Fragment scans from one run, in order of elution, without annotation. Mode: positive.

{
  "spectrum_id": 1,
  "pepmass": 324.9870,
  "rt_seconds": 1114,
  "mzs": [324.9876,309.9634],
  "intensities": [100.0,0.8]
}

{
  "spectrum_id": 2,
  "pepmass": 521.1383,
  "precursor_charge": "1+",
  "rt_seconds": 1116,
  "mzs": [505.1076,504.2138,417.0854,301.0044,300.0900,299.0677,283.0378,282.0818,281.0775],
  "intensities": [100.0,6.8,2.1,6.7,1.4,4.6,27.0,11.8,20.3]
}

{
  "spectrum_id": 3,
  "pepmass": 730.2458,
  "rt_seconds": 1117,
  "mzs": [712.5734,711.6620,681.2285,680.3130,445.1166,371.0753,311.0454,237.0650,184.0508],
  "intensities": [1.2,1.2,100.0,6.4,1.2,1.0,1.7,11.8,11.8]
}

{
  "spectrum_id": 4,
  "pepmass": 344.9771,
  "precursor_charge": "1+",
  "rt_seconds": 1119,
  "mzs": [328.3309,327.2244,316.0815,309.2764,263.2216,257.2200,251.3108,247.0603,155.1508],
  "intensities": [44.4,100.0,14.4,10.0,45.6,6.6,10.4,9.6,29.7]
}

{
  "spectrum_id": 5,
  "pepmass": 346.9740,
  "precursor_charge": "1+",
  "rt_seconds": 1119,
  "mzs": [329.3464,328.1285,318.2392,311.2554,289.2605,287.0390,274.3369,218.1793,186.0902,160.0236],
  "intensities": [100.0,21.6,21.8,30.0,18.1,51.4,18.1,21.6,15.9,20.9]
}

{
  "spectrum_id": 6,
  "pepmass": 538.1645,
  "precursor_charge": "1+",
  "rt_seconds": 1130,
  "mzs": [417.0358,301.0598,300.0637,299.0624,283.0491,282.0526,281.0520,151.0421,149.0453,147.0662],
  "intensities": [78.6,64.6,22.9,46.8,100.0,34.7,79.3,20.7,71.9,23.3]
}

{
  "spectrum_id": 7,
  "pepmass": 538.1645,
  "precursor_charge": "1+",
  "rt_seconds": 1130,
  "mzs": [521.1185,520.3522,519.1453,505.0851,504.1332,301.1060,299.0139,283.0468,281.9934,281.0327],
  "intensities": [100.0,7.0,4.6,34.6,2.3,1.5,1.6,11.1,4.6,6.7]
}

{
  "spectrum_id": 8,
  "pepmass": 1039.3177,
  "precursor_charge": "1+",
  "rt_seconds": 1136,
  "mzs": [1022.5342,996.3047,982.2630,980.3954,979.6464,955.5318,954.6192,952.3410,890.6553,727.7419],
  "intensities": [74.2,63.6,100.0,82.4,58.9,55.2,57.2,59.1,53.9,95.4]
}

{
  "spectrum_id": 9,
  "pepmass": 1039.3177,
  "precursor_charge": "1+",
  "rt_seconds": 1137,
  "mzs": [1022.8749,1021.8412,1020.9437,996.5304,995.4143,980.4353,956.6492,954.6686,953.7610,889.7664],
  "intensities": [37.7,100.0,54.0,29.6,41.7,28.9,30.3,52.9,42.5,28.4]
}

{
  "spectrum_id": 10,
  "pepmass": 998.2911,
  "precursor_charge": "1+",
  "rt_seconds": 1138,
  "mzs": [429.0899,359.0295,355.0711,341.0190,299.0627,285.0109,281.0517,266.9998,225.0428,149.0451],
  "intensities": [11.6,31.9,100.0,51.1,21.0,40.2,38.8,20.2,12.4,20.6]
}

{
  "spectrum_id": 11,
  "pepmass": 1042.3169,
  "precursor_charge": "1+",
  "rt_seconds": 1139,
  "mzs": [1027.2346,1026.0809,1023.9196,1019.9700,996.8342,984.7521,982.7245,981.4962,957.7028,956.5602],
  "intensities": [36.7,100.0,37.0,27.8,27.9,34.8,57.8,31.4,26.2,42.9]
}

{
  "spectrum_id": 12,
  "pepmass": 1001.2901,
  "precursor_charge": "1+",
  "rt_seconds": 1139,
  "mzs": [966.2451,965.1539,506.1311,505.1766,504.1085,431.0851,430.0981,429.1096,356.0405,355.1959],
  "intensities": [100.0,22.0,12.7,19.8,16.4,24.1,18.8,20.3,12.1,14.5]
}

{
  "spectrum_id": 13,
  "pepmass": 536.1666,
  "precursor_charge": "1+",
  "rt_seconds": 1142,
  "mzs": [415.0385,344.9776,341.0191,326.9670,299.0628,281.0523,223.0646,221.0852,149.0455,147.0663],
  "intensities": [47.9,14.3,16.7,12.5,60.3,100.0,10.2,13.7,44.8,14.9]
}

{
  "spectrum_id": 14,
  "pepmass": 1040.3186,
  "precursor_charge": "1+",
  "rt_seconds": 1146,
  "mzs": [1026.0588,1025.2397,1022.8887,997.6163,984.0106,981.4504,979.3204,972.7795,956.7910,955.6199],
  "intensities": [35.9,64.8,83.5,55.0,45.1,54.1,33.8,33.8,100.0,43.5]
}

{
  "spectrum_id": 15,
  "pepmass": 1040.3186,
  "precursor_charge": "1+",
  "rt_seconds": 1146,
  "mzs": [1022.8317,1021.9554,1008.7416,980.6302,977.8544,955.4800,954.7410,890.7318,853.7877,742.7372],
  "intensities": [79.9,70.4,31.6,54.2,36.4,77.7,100.0,43.7,31.5,41.2]
}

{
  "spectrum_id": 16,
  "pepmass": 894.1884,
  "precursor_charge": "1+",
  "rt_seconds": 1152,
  "mzs": [668.9573,594.9387,534.9716,460.9521,400.9859,299.0624,281.0519,221.0850,149.0452,147.0662],
  "intensities": [100.0,56.9,41.7,26.9,15.1,10.9,12.7,32.0,67.9,19.6]
}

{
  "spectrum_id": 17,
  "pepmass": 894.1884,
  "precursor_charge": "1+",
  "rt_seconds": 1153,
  "mzs": [878.1149,877.1891,875.8899,861.0972,859.2003,857.8001,845.1570,771.1626,757.1093],
  "intensities": [1.4,73.8,4.6,17.4,100.0,2.3,30.9,1.0,5.7]
}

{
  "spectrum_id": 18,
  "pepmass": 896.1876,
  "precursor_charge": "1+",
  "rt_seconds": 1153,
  "mzs": [670.9570,669.9502,596.9379,594.9415,536.9703,534.9686,462.9523,221.0851,149.0452,147.0663],
  "intensities": [100.0,25.7,57.8,20.0,27.7,17.0,20.0,34.6,77.8,24.1]
}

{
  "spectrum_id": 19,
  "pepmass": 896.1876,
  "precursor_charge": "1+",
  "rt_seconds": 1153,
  "mzs": [879.0854,877.6135,863.1236,862.4315,861.0847,859.3611,847.1159,846.1859,759.0465,685.0003],
  "intensities": [72.0,1.7,12.7,2.4,100.0,1.8,25.9,2.0,4.2,1.2]
}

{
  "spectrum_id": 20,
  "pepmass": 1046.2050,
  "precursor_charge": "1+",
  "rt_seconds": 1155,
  "mzs": [1029.0986,1013.1000,1011.1581,1010.5027,1009.2554,995.8619,995.0842,961.1320,907.1515,806.6437],
  "intensities": [2.7,1.3,38.7,11.0,1.8,2.4,100.0,1.4,4.8,1.3]
}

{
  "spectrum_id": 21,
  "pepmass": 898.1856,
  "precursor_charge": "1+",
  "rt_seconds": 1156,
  "mzs": [882.5345,881.6979,881.0118,865.0919,863.0546,861.2841,849.0819,848.1666,761.0916,760.0432],
  "intensities": [2.0,4.6,79.0,13.1,100.0,2.7,30.7,2.3,3.5,2.3]
}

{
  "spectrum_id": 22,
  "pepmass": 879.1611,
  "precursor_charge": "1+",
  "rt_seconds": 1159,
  "mzs": [790.8958,669.3347,613.2714,579.3824,557.2079,523.3182,391.2258,369.1838,313.1214,181.0262],
  "intensities": [3.4,31.8,52.9,100.0,25.2,3.4,14.0,22.7,14.8,5.6]
}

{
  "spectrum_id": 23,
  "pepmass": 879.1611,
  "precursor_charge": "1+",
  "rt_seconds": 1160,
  "mzs": [861.2041,847.0956,823.5256,789.1924,788.4230,773.2487,772.6450,669.3482,613.3610,579.3889],
  "intensities": [6.1,4.4,24.2,7.9,2.6,4.9,2.5,23.4,7.3,100.0]
}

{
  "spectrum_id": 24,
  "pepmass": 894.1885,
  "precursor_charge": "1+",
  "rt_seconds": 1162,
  "mzs": [877.8211,877.0034,875.5317,861.1069,859.0760,845.0868,787.0514,785.8045,771.0547,757.0514],
  "intensities": [3.7,100.0,5.3,4.9,14.2,10.0,28.8,1.4,8.1,1.7]
}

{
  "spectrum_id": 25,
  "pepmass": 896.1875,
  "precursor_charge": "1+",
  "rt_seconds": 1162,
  "mzs": [880.0107,879.0665,878.0292,863.2038,861.0991,847.1793,789.1068,788.2316,787.4030,773.0335],
  "intensities": [1.7,100.0,12.4,3.2,13.3,7.6,26.2,5.3,3.1,7.2]
}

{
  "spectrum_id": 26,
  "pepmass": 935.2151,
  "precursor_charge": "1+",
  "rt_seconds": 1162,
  "mzs": [917.2762,879.6093,877.1206,874.4789,850.7471,849.6168,805.5875,679.3007,552.3227,346.6511],
  "intensities": [63.5,49.6,50.6,100.0,56.6,43.8,36.7,42.6,36.6,47.6]
}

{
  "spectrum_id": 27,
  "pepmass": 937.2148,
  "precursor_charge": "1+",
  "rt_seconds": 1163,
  "mzs": [919.8401,904.9429,901.1784,879.5870,877.3749,855.9435,852.1429,807.1196,723.5817,579.5086],
  "intensities": [3.3,2.7,2.4,100.0,4.0,2.2,6.0,3.5,3.4,3.3]
}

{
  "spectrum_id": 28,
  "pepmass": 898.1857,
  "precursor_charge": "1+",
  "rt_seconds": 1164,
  "mzs": [881.7808,880.9741,879.6003,865.2780,863.2323,849.1519,791.0530,790.2697,789.1775,775.0182],
  "intensities": [7.5,100.0,10.3,2.7,9.0,2.7,22.5,9.7,5.1,6.2]
}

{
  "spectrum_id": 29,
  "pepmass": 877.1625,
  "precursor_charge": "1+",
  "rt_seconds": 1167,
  "mzs": [860.7239,859.8233,858.9378,845.0386,819.6384,818.6304,817.4729,792.5881,787.0600,771.0381],
  "intensities": [38.3,100.0,84.3,25.9,26.3,28.4,25.9,25.7,44.2,86.8]
}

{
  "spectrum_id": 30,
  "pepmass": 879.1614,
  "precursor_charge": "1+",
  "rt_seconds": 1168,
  "mzs": [861.6245,860.5417,823.6288,794.6795,793.9598,789.2599,773.1133,669.5193,613.3089,579.5189],
  "intensities": [33.9,11.5,12.0,24.7,13.3,19.1,23.3,20.5,11.5,100.0]
}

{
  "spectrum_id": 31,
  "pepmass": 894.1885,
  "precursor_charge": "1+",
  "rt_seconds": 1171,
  "mzs": [877.7299,876.9565,875.3328,861.0812,859.0861,845.0490,838.4849,787.1390,771.0623,757.1337],
  "intensities": [3.7,100.0,3.8,14.5,7.3,23.9,3.1,25.8,8.8,3.9]
}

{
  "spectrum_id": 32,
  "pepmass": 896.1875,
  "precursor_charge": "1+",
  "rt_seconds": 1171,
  "mzs": [879.1214,877.8026,863.2330,861.2992,847.2774,811.7161,789.0463,787.0951,773.1964,759.1507],
  "intensities": [100.0,8.4,13.2,5.3,28.0,2.9,21.4,3.0,5.0,4.3]
}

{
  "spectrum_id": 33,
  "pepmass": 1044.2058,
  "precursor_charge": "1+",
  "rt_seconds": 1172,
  "mzs": [1025.9631,1009.1241,993.2101,992.5051,983.5132,959.8460,958.8802,937.2050,921.1586,905.0728],
  "intensities": [6.1,100.0,20.4,4.4,5.6,6.3,6.6,13.1,10.1,6.9]
}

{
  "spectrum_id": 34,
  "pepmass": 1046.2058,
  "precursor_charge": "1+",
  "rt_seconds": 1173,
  "mzs": [1029.2151,1011.1874,1010.5399,1008.5574,995.2490,988.5337,961.1636,940.9252,938.9732,923.1850],
  "intensities": [10.7,100.0,40.9,8.8,36.0,12.9,14.8,9.1,23.9,20.5]
}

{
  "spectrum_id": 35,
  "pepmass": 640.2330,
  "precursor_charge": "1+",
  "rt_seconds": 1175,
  "mzs": [311.0990,281.0531,237.0803,163.0612,149.0459],
  "intensities": [4.8,1.7,100.0,1.0,1.0]
}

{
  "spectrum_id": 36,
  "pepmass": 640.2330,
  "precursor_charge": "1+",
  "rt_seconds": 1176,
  "mzs": [623.4709,532.9546,519.0432,459.0841,385.0737,371.0626,355.1331,311.0690,237.0399,207.0142],
  "intensities": [6.2,2.1,3.3,5.0,6.1,17.5,2.4,15.6,100.0,2.7]
}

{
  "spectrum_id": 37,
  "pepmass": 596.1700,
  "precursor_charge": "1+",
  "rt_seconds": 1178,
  "mzs": [415.0382,400.9859,355.0711,299.0627,285.0108,281.0522,266.9999,239.0959,221.0852,149.0455],
  "intensities": [10.2,15.4,100.0,12.2,21.6,21.7,13.0,8.5,34.4,14.5]
}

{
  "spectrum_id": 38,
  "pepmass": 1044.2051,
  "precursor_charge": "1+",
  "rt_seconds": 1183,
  "mzs": [1026.9291,1026.0044,1009.3210,1008.5030,1000.3442,993.3057,984.9579,984.1090,981.6405,959.4788],
  "intensities": [54.2,50.8,98.5,52.7,42.9,41.7,50.5,42.3,41.4,100.0]
}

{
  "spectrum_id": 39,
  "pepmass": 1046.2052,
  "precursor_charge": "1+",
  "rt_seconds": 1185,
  "mzs": [1028.4158,1011.0207,996.8315,995.2446,988.4280,986.8086,961.7147,960.7745,907.0527,790.5342],
  "intensities": [62.2,100.0,23.0,62.5,20.1,26.7,46.4,79.9,20.9,19.5]
}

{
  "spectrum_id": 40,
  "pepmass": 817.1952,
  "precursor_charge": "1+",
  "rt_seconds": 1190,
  "mzs": [799.3238,785.1919,758.5085,757.5468,727.1154,726.1234,711.1361,710.1458,697.0771,623.0662],
  "intensities": [27.5,37.2,15.7,26.1,79.1,7.2,100.0,8.2,30.8,16.4]
}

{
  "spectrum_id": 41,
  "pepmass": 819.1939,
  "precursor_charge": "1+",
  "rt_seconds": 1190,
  "mzs": [803.1316,801.2404,787.0013,729.1780,728.2609,713.0980,712.2098,711.1994,699.0484,625.0574],
  "intensities": [9.5,36.0,65.8,83.4,14.4,100.0,18.9,8.3,27.9,15.6]
}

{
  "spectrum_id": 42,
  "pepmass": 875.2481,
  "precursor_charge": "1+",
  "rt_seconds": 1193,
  "mzs": [858.6797,857.7296,856.7898,830.6905,817.6376,816.6022,815.6878,790.7145,790.0556,787.3392],
  "intensities": [7.1,14.8,6.5,5.5,46.1,29.3,10.7,100.0,21.2,5.7]
}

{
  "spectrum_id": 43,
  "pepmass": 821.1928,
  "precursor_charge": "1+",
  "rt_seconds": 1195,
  "mzs": [803.1947,789.0469,761.4352,731.1571,730.2706,715.1675,714.1091,713.1620,701.0885,627.1115],
  "intensities": [63.4,85.9,33.5,92.6,21.9,100.0,30.9,23.8,33.3,27.9]
}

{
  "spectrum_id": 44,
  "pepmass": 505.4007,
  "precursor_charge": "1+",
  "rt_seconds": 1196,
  "mzs": [497.0492,488.3012,487.2918,470.3460,469.5120,461.2114,447.1599,445.1847,421.0593,417.1084],
  "intensities": [100.0,51.4,70.1,14.5,9.8,10.1,23.7,20.8,11.0,15.3]
}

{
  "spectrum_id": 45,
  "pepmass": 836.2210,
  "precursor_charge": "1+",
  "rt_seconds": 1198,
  "mzs": [757.9673,478.3335,359.0433,206.1884,202.8142,186.0795,185.0774,184.0738,163.9288,124.9997],
  "intensities": [1.1,2.4,1.1,1.2,1.1,1.8,13.3,100.0,1.2,4.6]
}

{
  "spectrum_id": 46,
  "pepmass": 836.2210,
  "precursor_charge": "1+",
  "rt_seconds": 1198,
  "mzs": [819.1793,817.8906,803.1460,787.2595,729.1833,580.3360,579.3683,478.4937,185.0764,184.1424],
  "intensities": [100.0,9.1,17.7,11.3,13.5,11.5,17.6,19.9,18.2,97.5]
}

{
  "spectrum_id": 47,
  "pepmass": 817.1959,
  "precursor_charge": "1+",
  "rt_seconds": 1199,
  "mzs": [800.5968,799.3259,785.2086,758.6049,757.6193,756.6951,727.1234,711.1257,697.2417,623.0786],
  "intensities": [5.1,17.3,18.0,54.2,100.0,13.9,25.2,30.5,9.7,6.8]
}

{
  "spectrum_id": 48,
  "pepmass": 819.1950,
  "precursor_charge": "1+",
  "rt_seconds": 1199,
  "mzs": [801.3094,787.1918,759.6012,758.7465,729.2509,728.4239,713.2477,699.1799,698.5004,478.3976],
  "intensities": [42.3,61.6,40.3,26.6,84.9,21.9,100.0,32.1,18.7,20.7]
}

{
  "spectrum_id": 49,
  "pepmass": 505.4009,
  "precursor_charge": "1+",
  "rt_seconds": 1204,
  "mzs": [496.9514,491.9173,488.2375,487.4079,470.3571,469.4813,447.4412,445.1140,417.3102,411.3430],
  "intensities": [100.0,11.3,39.8,57.2,6.8,7.6,18.4,11.7,9.3,7.1]
}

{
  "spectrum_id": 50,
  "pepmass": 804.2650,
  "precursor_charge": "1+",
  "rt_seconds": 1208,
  "mzs": [755.2377,754.5992,533.1594,459.1069,385.1608,371.0679,355.0757,311.0814,237.0629,207.0496],
  "intensities": [100.0,16.2,2.4,1.4,1.0,1.5,1.3,2.4,17.5,1.1]
}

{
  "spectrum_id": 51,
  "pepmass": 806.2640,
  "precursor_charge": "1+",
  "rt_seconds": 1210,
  "mzs": [472.2495,313.0963,312.1001,311.0989,239.0766,238.0805,237.0801,223.0645,207.0693,163.0610],
  "intensities": [2.1,3.4,2.9,5.9,27.1,26.7,100.0,2.4,1.4,3.1]
}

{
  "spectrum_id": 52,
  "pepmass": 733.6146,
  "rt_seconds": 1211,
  "mzs": [715.7564,714.6686,186.0596,185.0849,184.0710],
  "intensities": [13.6,3.5,8.4,25.4,100.0]
}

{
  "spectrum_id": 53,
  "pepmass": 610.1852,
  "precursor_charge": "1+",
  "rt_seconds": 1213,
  "mzs": [415.0387,400.9863,356.0719,355.0714,299.0630,285.0110,281.0526,267.0002,221.0853,149.0455],
  "intensities": [10.6,16.3,13.3,100.0,13.3,22.1,21.9,12.8,34.1,15.3]
}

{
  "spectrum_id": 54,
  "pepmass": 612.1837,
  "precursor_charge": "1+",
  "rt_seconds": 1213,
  "mzs": [402.9837,357.0690,356.0720,355.0713,287.0078,285.0107,281.0523,223.0815,221.0851,149.0454],
  "intensities": [19.1,100.0,37.1,57.9,14.0,18.1,17.5,14.0,33.8,19.3]
}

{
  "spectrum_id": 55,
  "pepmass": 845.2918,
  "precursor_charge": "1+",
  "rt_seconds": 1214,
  "mzs": [786.5671,785.5764,784.7457,784.0110,774.4586,760.6619,588.3126,505.3715,504.3708,478.4323],
  "intensities": [11.6,48.5,62.3,20.9,22.3,52.5,11.8,38.9,100.0,64.8]
}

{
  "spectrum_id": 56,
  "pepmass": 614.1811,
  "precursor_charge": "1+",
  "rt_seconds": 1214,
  "mzs": [359.0667,358.0692,357.0688,356.0716,355.0708,287.0076,283.0493,223.0814,221.0850,149.0453],
  "intensities": [58.9,45.9,100.0,24.4,19.6,19.5,19.5,25.6,25.6,15.1]
}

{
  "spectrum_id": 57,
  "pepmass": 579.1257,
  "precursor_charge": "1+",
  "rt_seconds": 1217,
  "mzs": [491.1278,417.1185,416.1097,357.0606,355.1614,282.9971,281.0608,223.1212,222.1261,221.1746],
  "intensities": [13.5,60.8,15.9,100.0,60.6,32.6,34.8,35.6,30.7,70.7]
}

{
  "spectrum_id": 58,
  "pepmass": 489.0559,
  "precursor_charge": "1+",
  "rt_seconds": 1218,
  "mzs": [489.0588,418.9966,404.0834,400.9858,320.3541,259.7462,222.0300,149.0452,147.0662,110.0464],
  "intensities": [4.7,26.0,1.6,100.0,1.4,1.4,1.4,14.6,6.1,1.4]
}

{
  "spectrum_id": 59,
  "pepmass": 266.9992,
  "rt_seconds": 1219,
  "mzs": [267.0001,251.9765,250.9683],
  "intensities": [100.0,0.6,1.6]
}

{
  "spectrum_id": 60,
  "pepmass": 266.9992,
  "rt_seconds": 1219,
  "mzs": [258.9039,251.0089,221.2098,169.1532],
  "intensities": [100.0,67.3,39.7,92.9]
}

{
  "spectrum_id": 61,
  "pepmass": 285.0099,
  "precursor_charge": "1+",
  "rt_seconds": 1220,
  "mzs": [268.9509,267.1497],
  "intensities": [100.0,7.2]
}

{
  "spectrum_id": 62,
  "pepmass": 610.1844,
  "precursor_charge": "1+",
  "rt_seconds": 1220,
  "mzs": [415.0381,400.9857,355.0710,299.0626,285.0107,281.0522,266.9999,239.0958,221.0851,149.0454],
  "intensities": [10.2,15.4,100.0,11.8,19.6,20.5,11.2,8.1,31.0,13.3]
}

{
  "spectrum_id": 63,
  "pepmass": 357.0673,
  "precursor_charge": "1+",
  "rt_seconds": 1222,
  "mzs": [357.0688,341.0383,340.0407,287.0078,286.0109,285.0107,268.9968,268.0001,267.0000,91.0575],
  "intensities": [100.0,2.7,1.7,55.9,35.6,24.7,35.7,22.3,15.2,1.5]
}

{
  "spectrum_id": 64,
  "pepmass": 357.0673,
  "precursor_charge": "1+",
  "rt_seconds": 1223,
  "mzs": [341.1548,340.2459,287.0244,286.0996,285.0231,271.1059,270.0671,268.9846,267.9880,266.9729],
  "intensities": [8.5,5.0,21.1,6.0,9.3,5.9,7.6,100.0,42.8,36.9]
}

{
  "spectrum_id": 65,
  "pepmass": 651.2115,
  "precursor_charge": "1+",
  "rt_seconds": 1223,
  "mzs": [633.7563,632.8945,605.6481,593.9972,591.2051,563.2101,539.7535,489.6527,221.0924,167.1712],
  "intensities": [100.0,66.4,43.0,38.7,37.7,41.7,33.7,34.4,43.7,38.8]
}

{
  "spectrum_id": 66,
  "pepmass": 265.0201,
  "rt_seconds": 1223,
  "mzs": [247.1630,228.9167,223.1872,221.1591,181.1139,180.1980,177.2280,173.1654,149.1212,144.1109],
  "intensities": [100.0,13.3,10.7,12.5,28.1,8.6,19.3,17.8,17.3,8.3]
}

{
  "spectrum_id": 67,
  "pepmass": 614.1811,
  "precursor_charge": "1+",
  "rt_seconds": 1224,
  "mzs": [359.0666,358.0694,357.0688,356.0717,355.0709,287.0076,283.0494,223.0815,221.0851,149.0453],
  "intensities": [56.5,50.2,100.0,29.8,20.8,22.7,21.9,28.8,29.4,19.1]
}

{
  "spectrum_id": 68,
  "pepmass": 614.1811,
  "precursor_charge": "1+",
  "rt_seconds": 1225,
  "mzs": [597.2084,581.2416,373.1713,359.0632,358.0817,357.0956,356.1094,355.1198,283.1049,221.0836],
  "intensities": [8.4,12.3,5.3,64.0,47.8,100.0,24.2,17.8,5.3,3.1]
}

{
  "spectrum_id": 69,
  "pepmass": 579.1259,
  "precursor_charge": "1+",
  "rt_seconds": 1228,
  "mzs": [571.2832,569.7977,561.6816,519.3470,459.2369,416.9679,357.1898,223.1440,222.1236,221.1303],
  "intensities": [31.7,42.8,41.2,32.5,46.7,100.0,48.6,32.0,39.1,57.1]
}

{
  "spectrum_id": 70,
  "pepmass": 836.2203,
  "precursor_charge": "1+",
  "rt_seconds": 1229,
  "mzs": [819.2611,818.4742,803.2014,801.2243,787.1407,777.6201,776.5754,775.5014,729.2155,184.0562],
  "intensities": [100.0,25.3,8.8,17.9,6.0,6.7,48.4,7.9,5.9,34.2]
}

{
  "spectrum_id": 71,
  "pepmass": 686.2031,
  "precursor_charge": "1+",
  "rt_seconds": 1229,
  "mzs": [477.0034,402.9831,400.9835,239.0958,225.0433,223.0804,222.0861,221.0848,149.0452,147.0663],
  "intensities": [28.1,49.2,27.3,23.9,30.1,23.2,26.0,88.6,100.0,31.5]
}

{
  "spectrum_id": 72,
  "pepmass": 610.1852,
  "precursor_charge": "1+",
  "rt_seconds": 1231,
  "mzs": [415.0381,400.9856,355.0707,299.0624,285.0105,281.0520,266.9998,239.0958,221.0849,149.0453],
  "intensities": [10.6,15.7,100.0,12.7,20.0,20.2,13.1,8.6,31.9,13.4]
}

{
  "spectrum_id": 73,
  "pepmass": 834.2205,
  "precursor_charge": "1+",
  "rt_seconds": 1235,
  "mzs": [774.5136,651.5279,650.5215,649.5172,628.5400,490.2421,342.3092,341.3064,147.9854,146.9822],
  "intensities": [13.3,7.9,100.0,14.7,16.7,2.4,4.9,4.2,2.9,48.4]
}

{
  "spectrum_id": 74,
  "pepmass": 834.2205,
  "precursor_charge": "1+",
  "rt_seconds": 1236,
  "mzs": [817.0121,799.0359,775.5284,774.5792,773.6886,651.6219,650.5438,649.5431,445.1166,371.0576],
  "intensities": [5.3,1.1,29.9,100.0,10.2,3.4,12.5,1.7,1.1,1.1]
}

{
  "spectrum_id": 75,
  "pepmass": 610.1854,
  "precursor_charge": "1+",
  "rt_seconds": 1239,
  "mzs": [415.0387,400.9862,355.0713,299.0629,285.0109,281.0524,267.0001,239.0961,221.0853,149.0455],
  "intensities": [10.8,16.0,100.0,12.5,19.8,21.2,11.9,8.6,32.6,14.7]
}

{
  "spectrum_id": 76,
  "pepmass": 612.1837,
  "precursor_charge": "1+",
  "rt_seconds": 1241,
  "mzs": [402.9838,357.0688,356.0717,355.0710,285.0107,283.0493,281.0523,223.0813,221.0850,149.0453],
  "intensities": [19.9,100.0,38.2,61.6,18.9,14.9,18.5,12.6,33.3,21.2]
}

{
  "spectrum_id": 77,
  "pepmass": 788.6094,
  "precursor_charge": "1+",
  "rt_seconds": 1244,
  "mzs": [771.7098,729.5869,186.0469,185.0398,184.0404],
  "intensities": [1.6,2.1,8.9,24.8,100.0]
}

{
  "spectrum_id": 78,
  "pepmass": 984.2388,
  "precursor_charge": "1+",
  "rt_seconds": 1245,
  "mzs": [966.7187,949.3112,948.6611,933.2245,924.6084,877.1149,845.2005,834.8069,808.7081,787.2535],
  "intensities": [3.7,100.0,30.4,27.9,3.6,22.6,4.9,5.3,10.1,4.6]
}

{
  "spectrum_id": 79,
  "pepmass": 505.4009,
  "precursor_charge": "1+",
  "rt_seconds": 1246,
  "mzs": [446.4466,415.4776,333.9486,311.9179,192.7723,116.9032],
  "intensities": [82.0,96.1,84.4,68.6,100.0,76.3]
}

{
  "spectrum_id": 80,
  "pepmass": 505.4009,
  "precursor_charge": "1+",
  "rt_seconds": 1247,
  "mzs": [497.4422,496.7512,488.2621,487.2611,470.2162,459.3877,449.3953,447.2841,445.1158,417.3195],
  "intensities": [34.7,100.0,53.9,52.8,8.3,7.4,11.7,26.8,14.0,7.6]
}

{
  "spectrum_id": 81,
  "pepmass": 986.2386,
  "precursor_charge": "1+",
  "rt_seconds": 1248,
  "mzs": [969.5538,968.5167,951.1537,949.9328,935.2925,934.6023,879.1104,878.1014,861.2510,788.9067],
  "intensities": [4.5,5.0,100.0,9.9,24.3,6.5,23.4,7.4,4.7,8.4]
}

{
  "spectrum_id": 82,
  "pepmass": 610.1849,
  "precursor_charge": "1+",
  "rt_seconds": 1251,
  "mzs": [415.0381,400.9858,355.0710,299.0626,285.0107,281.0521,266.9999,239.0959,221.0851,149.0454],
  "intensities": [10.3,15.7,100.0,12.1,20.1,20.9,12.1,8.1,32.3,13.3]
}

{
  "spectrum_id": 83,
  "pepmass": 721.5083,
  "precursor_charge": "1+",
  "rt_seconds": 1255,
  "mzs": [705.5292,704.5386,703.5909,686.5516,664.6161,663.5057,661.5461,636.4790,607.5168,283.2775],
  "intensities": [52.6,5.4,13.9,4.2,8.2,100.0,12.2,8.3,5.6,4.4]
}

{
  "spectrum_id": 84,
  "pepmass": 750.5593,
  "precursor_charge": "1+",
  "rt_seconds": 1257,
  "mzs": [607.3850,496.2370,495.2494,483.3628,439.1931,266.7867,186.0782,185.0775,184.0738,125.0008],
  "intensities": [4.4,2.8,5.2,2.2,3.1,2.2,7.4,23.1,100.0,3.1]
}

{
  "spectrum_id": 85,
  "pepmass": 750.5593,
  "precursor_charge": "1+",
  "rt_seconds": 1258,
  "mzs": [732.3995,707.6808,692.4694,691.4020,663.4839,626.7324,625.8011,496.3813,185.1283,184.0262],
  "intensities": [16.0,9.1,11.8,10.8,39.6,19.1,15.3,7.9,19.5,100.0]
}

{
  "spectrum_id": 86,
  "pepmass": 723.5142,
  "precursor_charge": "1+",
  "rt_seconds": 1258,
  "mzs": [714.6603,706.5016,705.4182,664.4460,663.4764,662.7444,608.4095,607.2951,599.5889,593.2921],
  "intensities": [4.5,27.7,29.5,100.0,48.3,5.8,5.6,2.9,8.7,3.8]
}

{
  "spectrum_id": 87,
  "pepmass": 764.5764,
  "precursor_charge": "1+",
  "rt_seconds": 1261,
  "mzs": [763.0236,746.4200,622.7429,439.3305,184.0742,150.1341,102.1278],
  "intensities": [1.1,1.9,1.2,1.1,4.0,1.0,100.0]
}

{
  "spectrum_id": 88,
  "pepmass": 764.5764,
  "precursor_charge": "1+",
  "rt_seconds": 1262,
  "mzs": [747.4787,746.4694,745.4850,721.8255,704.4155,679.1719,663.4254,583.7273,583.0200,404.2812],
  "intensities": [58.2,54.8,23.1,20.1,28.8,28.2,100.0,19.3,18.1,22.4]
}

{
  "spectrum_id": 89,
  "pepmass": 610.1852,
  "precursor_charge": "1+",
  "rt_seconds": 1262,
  "mzs": [497.2743,415.0381,400.9860,355.0710,299.0627,285.0107,281.0522,266.9998,221.0851,149.0454],
  "intensities": [14.6,9.8,15.5,100.0,13.1,22.3,21.6,12.1,32.9,13.6]
}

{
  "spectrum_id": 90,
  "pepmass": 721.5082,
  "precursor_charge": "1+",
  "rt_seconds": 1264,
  "mzs": [703.5903,702.4886,677.2092,659.6834,649.3409,567.2160,345.2709,311.2748,274.9678,184.1017],
  "intensities": [34.6,42.9,30.4,53.5,42.6,36.4,40.9,54.8,25.5,100.0]
}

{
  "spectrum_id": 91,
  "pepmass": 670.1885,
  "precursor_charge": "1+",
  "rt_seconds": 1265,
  "mzs": [429.0901,400.9859,359.0298,355.0711,341.0190,285.0107,281.0522,225.0437,221.0850,149.0454],
  "intensities": [32.0,14.8,65.3,54.5,100.0,17.9,16.9,22.3,40.2,24.6]
}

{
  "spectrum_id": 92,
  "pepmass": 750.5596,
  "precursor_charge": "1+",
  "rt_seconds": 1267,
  "mzs": [610.3989,593.2183,551.3148,420.8873,400.2153,218.2486,186.0771,185.0772,184.0737,113.0007],
  "intensities": [3.6,3.5,5.5,4.3,3.8,3.4,4.4,21.0,100.0,3.6]
}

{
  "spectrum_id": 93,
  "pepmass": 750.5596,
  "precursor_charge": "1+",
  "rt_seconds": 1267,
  "mzs": [733.5979,732.7227,731.7706,707.6257,692.5273,665.3936,663.5533,625.6810,185.1453,184.1418],
  "intensities": [34.9,34.9,25.4,34.1,27.1,32.0,47.6,34.7,28.1,100.0]
}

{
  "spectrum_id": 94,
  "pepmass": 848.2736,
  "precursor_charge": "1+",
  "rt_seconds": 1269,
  "mzs": [429.0922,359.0303,355.0709,341.0189,299.0626,285.0108,281.0521,266.9995,225.0434,223.0645],
  "intensities": [10.5,22.8,100.0,43.9,16.9,30.0,33.5,15.0,11.6,12.5]
}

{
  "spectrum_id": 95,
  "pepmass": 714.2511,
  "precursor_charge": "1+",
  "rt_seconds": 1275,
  "mzs": [533.1337,459.1118,445.0539,385.0471,371.0372,355.0540,311.0445,237.0392,222.9779,207.0164],
  "intensities": [3.4,6.0,7.1,6.3,13.7,6.9,13.4,100.0,3.2,5.2]
}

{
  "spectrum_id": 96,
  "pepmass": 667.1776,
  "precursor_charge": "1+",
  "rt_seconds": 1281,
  "mzs": [659.0091,650.5005,649.5583,648.7820,632.6881,631.8995,611.5329,610.5435,609.3923,607.3718],
  "intensities": [54.9,35.7,80.3,56.1,37.9,28.7,53.6,100.0,42.7,27.6]
}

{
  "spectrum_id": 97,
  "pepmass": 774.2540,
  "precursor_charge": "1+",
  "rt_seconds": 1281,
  "mzs": [731.4991,633.5184,491.2510,427.2669,237.0796,210.8255,185.0781,184.0737,164.0083,120.9656],
  "intensities": [2.5,1.6,1.7,1.2,2.6,1.2,2.5,100.0,2.0,1.9]
}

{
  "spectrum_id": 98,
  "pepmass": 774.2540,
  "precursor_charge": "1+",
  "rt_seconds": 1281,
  "mzs": [757.5824,756.6329,755.7495,731.5016,713.8642,689.2215,685.8834,683.2255,185.0922,183.9827],
  "intensities": [27.4,18.7,6.3,48.2,5.6,5.7,7.2,28.0,6.6,100.0]
}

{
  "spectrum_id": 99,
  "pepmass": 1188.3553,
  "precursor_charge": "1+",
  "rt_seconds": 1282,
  "mzs": [1171.8396,1131.5760,1129.7478,1128.5900,1104.4675,1039.3077,906.6035,793.7540,768.7020,507.6163],
  "intensities": [78.7,83.7,91.0,52.1,100.0,68.1,58.0,87.3,89.9,40.5]
}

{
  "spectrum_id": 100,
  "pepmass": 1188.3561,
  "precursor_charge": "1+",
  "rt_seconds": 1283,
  "mzs": [1141.9098,1103.8192,877.9298,820.5920,812.5212,798.6119,793.5140,787.7857,768.6619,530.0153],
  "intensities": [53.1,100.0,47.1,63.1,49.1,64.8,51.5,45.7,59.1,72.8]
}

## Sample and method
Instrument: LTQ Velos ETD
Method: lipidomics LC-MS/MS positive mode
Run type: pooled QC
Project: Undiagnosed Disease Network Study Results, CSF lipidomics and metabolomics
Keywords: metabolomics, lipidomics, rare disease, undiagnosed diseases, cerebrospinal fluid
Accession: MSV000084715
